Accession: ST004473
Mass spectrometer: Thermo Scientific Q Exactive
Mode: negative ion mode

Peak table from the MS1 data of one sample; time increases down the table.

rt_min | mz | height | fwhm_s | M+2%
2.70 | 396.348 | 4.8e4 | 19 | -
2.70 | 685.544 | 4.8e4 | 4 | -
2.70 | 149.969 | 4.3e4 | 4 | -
2.70 | 173.118 | 3.7e4 | 8 | -
2.71 | 105.979 | 7.9e4 | 5 | -
2.71 | 78.941 | 7.5e4 | 7 | -
2.71 | 117.929 | 6.7e4 | 15 | -
2.71 | 405.286 | 6.3e4 | 7 | -
2.71 | 283.418 | 5.7e4 | 5 | -
2.71 | 279.164 | 5.2e4 | 6 | -
2.71 | 215.093 | 4.6e4 | 9 | -
2.71 | 168.067 | 4.2e4 | 8 | -
2.71 | 158.939 | 3.8e4 | 3 | -
2.72 | 142.917 | 3.8e5 | 16 | -
2.72 | 101.024 | 3.7e5 | 17 | -
2.72 | 389.532 | 3.5e5 | 2 | -
2.72 | 142.087 | 3.4e5 | 5 | -
2.72 | 165.041 | 3.2e5 | 6 | -
2.72 | 131.071 | 2.3e5 | 3 | -
2.72 | 107.050 | 7.6e4 | 8 | -
2.72 | 149.009 | 6.8e4 | 6 | -
2.72 | 110.025 | 5.6e4 | 41 | -
2.72 | 125.097 | 5.6e4 | 31 | -
2.72 | 213.052 | 5.4e4 | 5 | -
2.72 | 159.066 | 5.3e4 | 14 | -
2.72 | 160.954 | 4.6e4 | 15 | -
2.72 | 315.254 | 4.5e4 | 6 | -
2.72 | 285.207 | 4.3e4 | 9 | -
2.73 | 225.062 | 1.7e5 | 6 | -
2.73 | 134.025 | 7.0e4 | 14 | -
2.73 | 138.056 | 6.9e4 | 21 | -
2.73 | 181.018 | 6.8e4 | 6 | -
2.74 | 190.051 | 4.0e5 | 6 | -
2.74 | 218.046 | 2.4e5 | 5 | -
2.74 | 182.046 | 2.1e5 | 17 | -
2.74 | 187.098 | 1.4e5 | 6 | -
2.74 | 130.034 | 6.0e4 | 45 | -
2.74 | 255.365 | 5.7e4 | 5 | -
2.74 | 217.042 | 5.0e4 | 5 | -
2.74 | 177.997 | 4.7e4 | 10 | -
2.74 | 159.103 | 4.1e4 | 14 | -
2.74 | 157.051 | 4.1e4 | 16 | -
2.74 | 155.947 | 4.1e4 | 11 | -
2.74 | 512.289 | 3.9e4 | 7 | -
2.74 | 332.860 | 3.7e4 | 14 | -
2.75 | 491.359 | 3.3e5 | 6 | -
2.75 | 185.082 | 8.3e4 | 35 | -
2.75 | 181.009 | 5.9e4 | 17 | -
2.75 | 125.036 | 5.3e4 | 56 | -
2.75 | 127.004 | 4.8e4 | 4 | -
2.76 | 395.244 | 1.2e5 | 5 | -
2.76 | 80.940 | 6.3e4 | 16 | -
2.76 | 174.955 | 3.8e4 | 14 | -
2.77 | 154.015 | 1.9e5 | 15 | -
2.77 | 196.994 | 1.2e5 | 15 | -
2.77 | 195.033 | 8.1e4 | 4 | -
2.77 | 114.020 | 6.9e4 | 43 | -
2.77 | 183.066 | 5.0e4 | 16 | -
2.77 | 272.883 | 4.7e4 | 12 | -
2.77 | 466.302 | 4.4e4 | 5 | -
2.77 | 335.902 | 3.9e4 | 13 | -
2.77 | 330.862 | 3.8e4 | 15 | -
2.77 | 167.071 | 3.7e4 | 78 | -
2.78 | 121.072 | 6.0e4 | 14 | -
2.78 | 136.017 | 4.9e4 | 23 | -
2.78 | 167.035 | 4.4e4 | 10 | -
2.79 | 108.022 | 7.3e4 | 8 | -
2.79 | 217.062 | 4.6e4 | 6 | -
2.79 | 121.073 | 4.5e4 | 4 | -
2.80 | 122.033 | 3.3e5 | 10 | -
2.80 | 106.041 | 2.6e5 | 3 | -
2.80 | 120.987 | 6.2e4 | 8 | -
2.80 | 94.951 | 5.8e4 | 13 | -
2.80 | 116.051 | 5.7e4 | 7 | -
2.80 | 122.025 | 5.0e4 | 25 | -
2.80 | 180.842 | 4.8e4 | 14 | -
2.80 | 254.961 | 3.8e4 | 12 | -
2.82 | 100.004 | 9.3e4 | 8 | -
2.83 | 137.987 | 1.1e5 | 14 | -
2.84 | 254.882 | 2.1e5 | 18 | -
2.84 | 389.044 | 1.0e5 | 3 | -
2.84 | 146.061 | 8.8e4 | 13 | -
2.84 | 128.072 | 5.5e4 | 7 | -
2.85 | 885.550 | 4.2e5 | 6 | 14
2.85 | 514.284 | 1.1e5 | 5 | -
2.85 | 155.083 | 5.9e4 | 7 | -
2.85 | 150.056 | 4.5e4 | 14 | -
2.85 | 401.041 | 4.3e4 | 4 | -
2.86 | 857.519 | 6.0e4 | 5 | -
2.86 | 178.844 | 4.9e4 | 13 | -
2.87 | 336.899 | 1.2e5 | 16 | -
2.87 | 389.048 | 7.2e4 | 4 | -
2.87 | 339.928 | 4.8e4 | 11 | -
2.88 | 252.884 | 2.1e5 | 17 | -
2.88 | 209.046 | 1.1e5 | 4 | -
2.88 | 357.062 | 6.6e4 | 6 | -
2.88 | 254.982 | 5.3e4 | 14 | -
2.92 | 393.278 | 3.4e5 | 6 | 29
2.92 | 138.876 | 8.9e4 | 3 | -
2.92 | 248.080 | 6.9e4 | 7 | -
2.92 | 346.091 | 6.8e4 | 11 | -
2.92 | 251.013 | 6.7e4 | 14 | -
2.93 | 309.102 | 7.3e4 | 7 | -
2.93 | 790.540 | 6.5e4 | 6 | -
2.93 | 327.077 | 5.4e4 | 12 | -
2.93 | 192.067 | 4.5e4 | 8 | -
2.94 | 206.082 | 5.0e4 | 7 | -
2.94 | 116.894 | 3.8e4 | 6 | -
2.95 | 766.540 | 2.4e5 | 5 | 13
2.95 | 762.509 | 1.7e5 | 4 | 25
2.95 | 70.946 | 1.6e5 | 4 | -
2.95 | 242.176 | 1.3e5 | 4 | -
2.95 | 738.509 | 1.3e5 | 5 | -
2.95 | 72.943 | 1.2e5 | 4 | -
2.95 | 140.976 | 1.0e5 | 2 | -
2.95 | 195.976 | 9.8e4 | 2 | -
2.95 | 142.973 | 8.5e4 | 3 | -
2.95 | 92.025 | 7.5e4 | 16 | -
2.95 | 193.979 | 7.4e4 | 2 | -
2.95 | 252.942 | 6.5e4 | 6 | -
2.95 | 257.925 | 4.4e4 | 9 | -
2.95 | 97.965 | 4.4e4 | 4 | -
2.95 | 183.041 | 3.9e4 | 6 | -
2.96 | 330.919 | 3.4e5 | 7 | 37
2.96 | 71.014 | 2.4e5 | 9 | -
2.96 | 258.921 | 2.3e5 | 7 | -
2.96 | 132.900 | 1.9e5 | 11 | -
2.96 | 840.577 | 1.5e5 | 6 | -
2.96 | 198.954 | 1.2e5 | 7 | -
2.96 | 816.532 | 1.2e5 | 4 | 27
2.96 | 276.978 | 1.1e5 | 6 | -
2.96 | 844.564 | 1.1e5 | 4 | -
2.96 | 276.932 | 1.0e5 | 13 | -
2.96 | 816.577 | 8.9e4 | 6 | -
2.96 | 840.533 | 8.6e4 | 4 | -
2.96 | 128.999 | 8.4e4 | 6 | -
2.96 | 329.923 | 8.0e4 | 6 | -
2.96 | 792.532 | 7.2e4 | 4 | -
2.96 | 300.968 | 6.7e4 | 9 | -
2.96 | 158.126 | 6.1e4 | 7 | -
2.96 | 171.056 | 4.8e4 | 6 | -
2.96 | 110.899 | 4.8e4 | 9 | -
2.96 | 130.996 | 4.8e4 | 7 | -
2.96 | 199.098 | 4.6e4 | 33 | -
2.96 | 278.975 | 4.0e4 | 7 | -
2.96 | 259.921 | 3.9e4 | 7 | -
2.97 | 98.967 | 3.7e5 | 13 | -
2.97 | 312.909 | 3.0e5 | 9 | 41
2.97 | 96.922 | 2.0e5 | 13 | -
2.97 | 172.040 | 1.8e5 | 5 | -
2.97 | 204.015 | 1.7e5 | 4 | -
2.97 | 868.608 | 1.2e5 | 7 | -
2.97 | 224.068 | 1.2e5 | 6 | -
2.97 | 241.031 | 1.1e5 | 5 | -
2.97 | 864.577 | 8.9e4 | 6 | -
2.97 | 175.001 | 8.5e4 | 8 | -
2.97 | 108.902 | 7.8e4 | 7 | -
2.97 | 132.954 | 7.1e4 | 7 | -
2.97 | 311.912 | 6.5e4 | 9 | -
2.97 | 214.988 | 6.2e4 | 5 | -
2.97 | 171.066 | 5.8e4 | 49 | -
2.97 | 195.033 | 4.5e4 | 5 | -
2.97 | 188.035 | 4.1e4 | 46 | -
2.97 | 315.182 | 3.8e4 | 4 | -
2.97 | 141.046 | 3.8e4 | 4 | -
2.98 | 115.004 | 4.2e5 | 8 | -
2.98 | 173.004 | 1.9e5 | 10 | -
2.98 | 130.957 | 1.7e5 | 9 | -
2.98 | 88.004 | 1.4e5 | 8 | -
2.98 | 138.876 | 1.2e5 | 9 | -
2.98 | 149.001 | 4.2e4 | 4 | -
2.99 | 130.015 | 1.4e5 | 6 | -
2.99 | 242.104 | 6.7e4 | 6 | -
2.99 | 220.971 | 6.6e4 | 10 | -
2.99 | 80.894 | 4.3e4 | 26 | -
2.99 | 844.608 | 4.3e4 | 7 | -
2.99 | 187.061 | 3.9e4 | 14 | -
3.00 | 252.979 | 1.6e5 | 14 | -
3.00 | 152.884 | 1.1e5 | 12 | -
3.00 | 211.931 | 8.6e4 | 13 | -
3.00 | 133.014 | 8.5e4 | 10 | -
3.00 | 166.835 | 6.2e4 | 12 | -
3.00 | 131.071 | 5.5e4 | 28 | -
3.00 | 166.837 | 5.2e4 | 10 | -
3.00 | 154.881 | 4.0e4 | 10 | -
3.00 | 225.026 | 3.9e4 | 8 | -
3.00 | 842.555 | 3.8e4 | 6 | -
3.00 | 270.798 | 3.8e4 | 11 | -
3.01 | 250.982 | 3.9e5 | 14 | -
3.01 | 162.842 | 1.7e5 | 13 | -
3.01 | 150.887 | 1.2e5 | 12 | -
3.01 | 197.808 | 1.0e5 | 8 | -
3.01 | 113.024 | 7.7e4 | 27 | -
3.01 | 195.811 | 7.1e4 | 8 | -
3.01 | 293.029 | 6.9e4 | 9 | -
3.01 | 268.801 | 6.4e4 | 9 | -
3.01 | 164.838 | 5.7e4 | 9 | -
3.01 | 212.929 | 5.4e4 | 15 | -
3.01 | 199.805 | 5.0e4 | 7 | -
3.01 | 266.804 | 4.0e4 | 10 | -
3.02 | 162.839 | 5.0e4 | 12 | -
3.03 | 194.906 | 3.3e5 | 20 | -
3.03 | 232.925 | 3.0e5 | 15 | -
3.03 | 286.912 | 2.9e5 | 15 | -
3.03 | 209.934 | 2.4e5 | 15 | -
3.03 | 195.906 | 4.9e4 | 20 | -
3.04 | 164.839 | 1.6e5 | 6 | -
3.04 | 118.970 | 7.1e4 | 20 | -
3.04 | 117.056 | 6.1e4 | 40 | -
3.04 | 140.873 | 5.0e4 | 22 | -
3.05 | 129.050 | 6.3e4 | 41 | -
3.05 | 233.924 | 4.4e4 | 13 | -
3.05 | 217.003 | 3.8e4 | 15 | -
3.06 | 254.882 | 3.1e5 | 15 | -
3.06 | 157.997 | 1.4e5 | 10 | -
3.06 | 189.861 | 7.0e4 | 14 | -
3.06 | 94.951 | 6.5e4 | 7 | -
3.06 | 287.912 | 4.4e4 | 13 | -
3.08 | 235.954 | 4.0e5 | 18 | -
3.08 | 252.884 | 3.1e5 | 15 | -
3.08 | 74.962 | 1.4e5 | 22 | -
3.08 | 164.839 | 1.4e5 | 4 | -
3.08 | 288.909 | 1.3e5 | 15 | -
3.08 | 119.035 | 9.5e4 | 46 | -
3.08 | 209.949 | 6.7e4 | 9 | -
3.08 | 102.056 | 6.6e4 | 41 | -
3.08 | 294.931 | 5.5e4 | 14 | -
3.08 | 191.859 | 4.9e4 | 10 | -
3.08 | 332.860 | 4.3e4 | 16 | -
3.09 | 128.035 | 1.6e5 | 52 | -
3.09 | 123.902 | 7.4e4 | 21 | -
3.09 | 236.953 | 6.2e4 | 20 | -
3.09 | 296.929 | 5.0e4 | 15 | -
3.10 | 166.984 | 1.2e5 | 22 | -
3.10 | 76.959 | 5.4e4 | 20 | -
3.11 | 94.951 | 7.3e4 | 19 | -
3.11 | 330.862 | 4.5e4 | 15 | -
3.13 | 278.001 | 6.6e4 | 17 | -
3.13 | 160.842 | 5.1e4 | 13 | -
3.13 | 215.010 | 4.8e4 | 30 | -
3.14 | 151.061 | 6.5e4 | 27 | -
3.15 | 179.038 | 3.6e5 | 44 | -
3.15 | 116.973 | 1.9e5 | 22 | -
3.15 | 138.876 | 1.2e5 | 8 | -
3.15 | 169.017 | 7.6e4 | 23 | -
3.16 | 99.006 | 4.0e5 | 21 | -
3.16 | 196.994 | 1.1e5 | 23 | -
3.16 | 86.025 | 9.7e4 | 32 | -
3.16 | 116.072 | 7.1e4 | 40 | -
3.16 | 100.986 | 4.3e4 | 24 | -
3.16 | 173.957 | 4.2e4 | 21 | -
3.16 | 313.931 | 4.2e4 | 16 | -
3.17 | 172.958 | 4.2e5 | 23 | -
3.17 | 157.998 | 3.4e5 | 7 | -
3.17 | 156.991 | 9.2e4 | 22 | -
3.17 | 241.073 | 6.5e4 | 29 | -
3.17 | 96.985 | 4.3e4 | 37 | -
3.18 | 108.996 | 2.9e5 | 23 | -
3.18 | 130.087 | 9.1e4 | 48 | -
3.19 | 109.041 | 8.5e4 | 72 | -
3.19 | 94.030 | 6.1e4 | 134 | -
3.19 | 121.014 | 5.4e4 | 34 | -
3.19 | 116.035 | 5.3e4 | 37 | -
3.19 | 232.979 | 4.7e4 | 27 | -
3.20 | 176.984 | 4.8e4 | 21 | -
3.20 | 198.892 | 4.4e4 | 15 | -
3.21 | 120.017 | 7.3e4 | 36 | -
3.21 | 94.951 | 6.8e4 | 4 | -
3.21 | 123.056 | 4.3e4 | 24 | -
3.22 | 127.076 | 4.8e4 | 52 | -
3.23 | 154.948 | 2.8e5 | 26 | -
3.23 | 95.010 | 7.1e4 | 10 | -
3.23 | 180.926 | 3.8e4 | 13 | -
3.24 | 120.020 | 4.7e4 | 50 | -
3.25 | 96.977 | 1.8e5 | 51 | -
3.25 | 181.010 | 5.2e4 | 16 | -
3.26 | 158.126 | 4.1e5 | 2 | -
3.26 | 303.233 | 5.2e4 | 26 | -
3.26 | 85.974 | 4.1e4 | 22 | -
3.27 | 138.876 | 6.1e4 | 2 | -
3.27 | 156.965 | 4.7e4 | 17 | -
3.28 | 95.010 | 6.9e4 | 20 | -
3.28 | 94.951 | 6.7e4 | 15 | -
3.29 | 190.087 | 1.9e5 | 16 | -
3.29 | 157.053 | 1.6e5 | 9 | -
3.29 | 122.025 | 5.0e4 | 20 | -
3.30 | 163.040 | 2.8e5 | 20 | -
3.31 | 316.880 | 4.8e4 | 25 | -
3.32 | 159.001 | 8.9e4 | 15 | -
3.32 | 138.876 | 4.3e4 | 4 | -
3.32 | 160.061 | 4.2e4 | 8 | -
3.33 | 158.039 | 6.5e4 | 3 | -
3.33 | 94.951 | 5.8e4 | 42 | -
3.33 | 165.040 | 5.6e4 | 2 | -
3.34 | 188.018 | 9.7e4 | 21 | -
3.34 | 72.009 | 5.1e4 | 70 | -
3.35 | 158.032 | 5.5e4 | 15 | -
3.35 | 91.030 | 5.5e4 | 19 | -
3.36 | 132.045 | 1.1e5 | 28 | -
3.37 | 143.991 | 2.2e5 | 11 | -
3.37 | 143.990 | 1.7e5 | 6 | -
3.37 | 169.041 | 6.3e4 | 33 | -
3.37 | 339.327 | 4.8e4 | 21 | -
3.38 | 157.053 | 2.3e5 | 11 | -
3.38 | 361.065 | 6.7e4 | 13 | -
3.38 | 146.050 | 4.7e4 | 21 | -
3.38 | 116.074 | 4.2e4 | 65 | -
3.38 | 225.140 | 4.1e4 | 17 | -
3.39 | 176.072 | 3.0e5 | 22 | -
3.39 | 156.065 | 1.2e5 | 19 | -
3.39 | 218.082 | 1.0e5 | 19 | -
3.39 | 215.083 | 8.1e4 | 18 | -
3.39 | 188.952 | 5.5e4 | 9 | -
3.39 | 107.036 | 5.3e4 | 20 | -
3.39 | 105.046 | 5.1e4 | 15 | -
3.40 | 257.240 | 7.4e4 | 6 | -
3.40 | 95.011 | 5.4e4 | 9 | -
3.40 | 200.047 | 4.6e4 | 41 | -
3.40 | 283.115 | 4.0e4 | 10 | -
3.40 | 157.077 | 3.8e4 | 21 | -
3.41 | 159.058 | 3.0e5 | 24 | -
3.41 | 169.077 | 9.6e4 | 22 | -
3.41 | 442.333 | 7.1e4 | 15 | -
3.42 | 248.998 | 1.5e5 | 14 | -
3.42 | 156.046 | 1.5e5 | 21 | -
3.42 | 72.993 | 5.1e4 | 38 | -
3.43 | 160.065 | 1.6e5 | 24 | -
3.44 | 311.296 | 8.4e4 | 47 | -
3.45 | 95.025 | 3.9e5 | 30 | -
3.45 | 130.019 | 4.6e4 | 17 | -
3.45 | 268.236 | 3.8e4 | 20 | -
3.46 | 143.990 | 2.2e5 | 9 | -
3.46 | 280.236 | 7.1e4 | 19 | -
3.46 | 297.280 | 4.7e4 | 14 | -
3.46 | 309.280 | 4.1e4 | 44 | -
3.47 | 145.042 | 6.3e4 | 21 | -
3.47 | 160.061 | 4.5e4 | 14 | -
3.48 | 267.233 | 1.6e5 | 41 | -
3.48 | 343.286 | 3.7e4 | 18 | -
3.49 | 279.233 | 3.5e5 | 23 | -
3.49 | 270.252 | 7.9e4 | 30 | -
3.50 | 257.240 | 1.2e5 | 6 | -
3.50 | 130.059 | 1.1e5 | 22 | -
3.50 | 211.036 | 5.4e4 | 20 | -
3.50 | 180.067 | 5.1e4 | 79 | -
3.50 | 221.082 | 4.8e4 | 11 | -
3.50 | 156.005 | 4.6e4 | 69 | -
3.51 | 146.061 | 1.0e5 | 18 | -
3.51 | 255.105 | 7.9e4 | 5 | -
3.52 | 164.035 | 3.5e5 | 12 | -
3.52 | 144.100 | 2.3e5 | 23 | -
3.52 | 92.051 | 1.6e5 | 11 | -
3.52 | 447.135 | 7.7e4 | 12 | -
3.52 | 300.968 | 5.3e4 | 43 | -
3.52 | 197.097 | 4.3e4 | 44 | -
3.52 | 459.327 | 4.0e4 | 35 | -
3.53 | 269.249 | 4.1e5 | 39 | -
3.53 | 336.899 | 1.1e5 | 21 | -
3.53 | 414.302 | 9.2e4 | 13 | -
3.53 | 283.416 | 6.2e4 | 21 | -
3.53 | 190.051 | 3.8e4 | 19 | -
3.53 | 425.364 | 3.7e4 | 11 | -
3.54 | 120.045 | 8.7e4 | 19 | -
3.54 | 92.025 | 5.2e4 | 14 | -
3.56 | 314.130 | 8.1e4 | 20 | -
3.57 | 143.991 | 1.1e5 | 4 | -
3.58 | 315.254 | 8.6e4 | 21 | -
3.58 | 181.941 | 4.2e4 | 13 | -
3.59 | 397.333 | 4.5e4 | 17 | -
3.59 | 277.181 | 3.7e4 | 13 | -
3.60 | 264.009 | 1.6e5 | 11 | -
3.63 | 239.202 | 1.0e5 | 36 | -
3.63 | 181.018 | 8.7e4 | 37 | -
3.63 | 221.155 | 7.2e4 | 20 | -
3.63 | 329.153 | 6.8e4 | 10 | -
3.64 | 312.909 | 2.6e5 | 41 | -
3.64 | 236.106 | 9.3e4 | 14 | -
3.65 | 107.036 | 5.1e4 | 3 | -
3.66 | 249.052 | 3.0e5 | 19 | -
3.66 | 228.205 | 2.0e5 | 22 | -
3.66 | 183.066 | 9.2e4 | 34 | -
3.66 | 369.301 | 4.1e4 | 23 | -
3.66 | 90.035 | 4.1e4 | 15 | -
3.67 | 314.906 | 9.7e4 | 41 | -
3.68 | 191.108 | 9.3e4 | 47 | -
3.69 | 94.005 | 1.8e5 | 141 | -
3.69 | 225.186 | 1.1e5 | 26 | -
3.70 | 118.030 | 1.3e5 | 20 | -
3.70 | 144.101 | 8.1e4 | 9 | -
3.70 | 255.365 | 7.9e4 | 9 | -
3.70 | 311.912 | 6.6e4 | 40 | -
3.70 | 159.129 | 4.0e4 | 9 | -
3.71 | 118.005 | 5.3e4 | 107 | -
3.73 | 115.007 | 8.3e4 | 67 | -
3.74 | 158.125 | 2.1e5 | 3 | -
3.74 | 179.035 | 1.3e5 | 28 | -
3.75 | 213.186 | 1.7e5 | 24 | -
3.75 | 683.584 | 5.5e4 | 39 | -
3.75 | 380.906 | 4.0e4 | 38 | -
3.75 | 440.872 | 3.9e4 | 31 | -
